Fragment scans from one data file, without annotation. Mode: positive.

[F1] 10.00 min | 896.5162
63.9112  0.029
539.9400  0.033
711.6224  0.040
794.0576  0.041
798.5393  1.000

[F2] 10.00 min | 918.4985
89.0624  0.034
90.1001  0.044
477.1236  0.042
798.5373  1.000

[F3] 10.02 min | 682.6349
60.0448  0.208
264.2710  0.148
270.0757  0.134
277.1182  0.132
282.2789  0.725
292.1215  0.132
300.2898  0.196
305.0268  0.132
335.8241  0.122
356.9976  0.113
664.6277  1.000

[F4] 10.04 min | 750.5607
88.1121  0.231
184.0734  1.000
185.0771  0.239
186.0781  0.078

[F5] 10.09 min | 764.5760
59.0495  0.033
86.9352  0.043
102.1279  1.000
227.1126  0.039
262.2527  0.165
293.9732  0.043
741.8754  0.047

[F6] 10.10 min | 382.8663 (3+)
142.9480  0.084
164.9301  0.717
244.8956  0.055
262.9066  0.179
266.8784  0.501
284.8889  1.000
346.8435  0.040
364.8541  0.047
382.8666  0.034

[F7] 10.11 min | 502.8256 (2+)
88.1122  0.203
91.3748  0.070
91.5713  0.023
152.3248  0.021
164.9304  0.252
196.4848  0.021
264.2682  0.036
266.8788  0.197
282.2026  0.022
284.8892  0.672
306.8711  0.128
360.2633  0.021
368.8269  0.235
386.8374  1.000
404.8475  0.769
517.4061  0.025
638.1934  0.025

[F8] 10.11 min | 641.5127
58.4163  0.035
78.5973  0.037
79.5852  0.038
91.3740  0.267
109.3901  0.048
112.1558  0.039
141.5646  0.043
641.5104  1.000

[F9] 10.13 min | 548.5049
58.9931  0.035
86.8744  0.039
107.0492  0.760
149.0598  1.000
152.0714  0.036
167.0699  0.401
184.0735  0.469
260.7132  0.039
419.3511  0.240

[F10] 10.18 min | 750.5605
88.1122  1.000
184.0732  0.521
185.0768  0.115
186.0792  0.025

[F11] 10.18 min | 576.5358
64.9083  0.656
73.9246  0.666
184.0743  0.930
268.8144  0.913
360.2227  1.000

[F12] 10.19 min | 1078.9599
264.2687  0.096
282.2784  0.198
300.2914  0.160
318.2994  0.062
338.1108  0.054
618.4033  0.054
630.6273  0.085
648.6294  1.000
648.8110  0.055
655.8758  0.052
666.6355  0.112
792.6893  0.059
853.6573  0.059

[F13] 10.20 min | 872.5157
68.8203  0.045
70.9316  0.042
72.2205  0.039
74.8302  0.041
75.3444  0.047
78.7291  0.038
82.5337  0.036
90.7707  0.039
91.3666  0.160
98.4519  0.037
105.4730  0.043
122.6141  0.042
727.4241  0.052
774.5386  1.000

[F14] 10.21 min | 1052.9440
87.0911  0.054
264.2677  0.060
468.8204  0.058
532.2927  0.067
552.6567  0.060
577.8013  0.063
622.6137  1.000
640.6190  0.137
737.1608  0.072

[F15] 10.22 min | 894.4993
184.0735  0.307
184.8349  0.050
185.0762  0.059
207.1512  0.059
234.9079  0.054
359.0930  0.053
422.3139  0.055
424.7916  0.057
774.5397  1.000
877.9745  0.059

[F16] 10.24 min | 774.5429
86.0964  0.021
184.0734  1.000

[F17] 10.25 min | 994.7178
222.1018  0.037
293.2096  0.043
468.7032  0.042
471.6558  0.041
657.9957  0.044
690.1804  0.041
994.7173  1.000

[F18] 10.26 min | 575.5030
138.8401  0.051
152.9298  0.049
152.9418  0.046
304.0829  0.054
320.3149  0.063
417.0131  0.066
563.7509  0.062
575.5043  1.000

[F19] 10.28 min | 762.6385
91.3668  0.032
184.0733  1.000

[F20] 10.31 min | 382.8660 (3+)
142.9476  0.099
164.9300  0.751
244.8967  0.080
262.9067  0.198
266.8784  0.500
284.8889  1.000
346.8434  0.020
364.8542  0.053

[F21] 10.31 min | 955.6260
87.9976  0.091
153.8372  0.102
162.9253  0.091
562.3517  0.102
652.6007  0.841
756.9355  0.109
776.5916  1.000
835.6640  0.938
905.4032  0.132
922.6992  0.141

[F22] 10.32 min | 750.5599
88.1121  1.000
184.0734  0.079
185.0768  0.021
404.7527  0.023
498.6891  0.021

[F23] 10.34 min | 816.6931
86.0965  0.024
184.0735  1.000
185.0770  0.103
186.0780  0.065

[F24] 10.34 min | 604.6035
69.0699  0.040
89.0209  0.039
97.1010  0.056
127.0749  0.055
135.1171  0.053
264.2697  0.097
290.7363  0.046
364.3569  0.247
381.2014  0.050
586.5916  1.000
604.6096  0.644

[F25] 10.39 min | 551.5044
57.0703  0.113
71.0859  0.142
141.0700  0.161
146.9399  0.134
161.9890  0.155
175.7974  0.144
341.2401  0.143
343.0452  0.149
551.5057  1.000

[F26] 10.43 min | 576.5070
81.0699  0.087
83.0854  0.062
89.9115  0.052
95.0849  0.073
97.1011  0.068
107.0300  0.062
162.9206  0.061
221.9192  0.061
341.2578  0.059
358.1071  0.067
576.5072  1.000

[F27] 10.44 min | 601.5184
81.0698  0.055
89.0597  0.073
97.0667  0.038
133.0859  0.081
203.8994  0.045
300.2722  0.043
404.8439  0.078
455.2635  0.051
476.0446  0.052
543.5516  0.044
590.4928  0.047
601.5173  1.000

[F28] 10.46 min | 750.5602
88.1122  1.000
184.0743  0.023

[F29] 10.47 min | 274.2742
237.7355  0.011
274.2740  1.000

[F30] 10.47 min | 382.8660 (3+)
91.3740  0.040
142.9480  0.084
164.9301  0.722
244.8961  0.058
262.9068  0.199
266.8784  0.435
284.8889  1.000
346.8448  0.037
364.8563  0.062
382.8686  0.026

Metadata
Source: Homo sapiens
MS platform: Thermo Q Exactive Orbitrap
Preparation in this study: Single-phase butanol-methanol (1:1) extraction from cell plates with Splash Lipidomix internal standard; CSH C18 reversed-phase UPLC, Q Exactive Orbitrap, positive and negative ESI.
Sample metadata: material: LNCaP AI cells; strain: LNCaP AI; method: positive polarity, reversed-phase C18; extract: butanol-methanol (1:1); chromatography: Reversed phase; Acquity CSH C18 (100 x 2.1mm, 1.7um)
Data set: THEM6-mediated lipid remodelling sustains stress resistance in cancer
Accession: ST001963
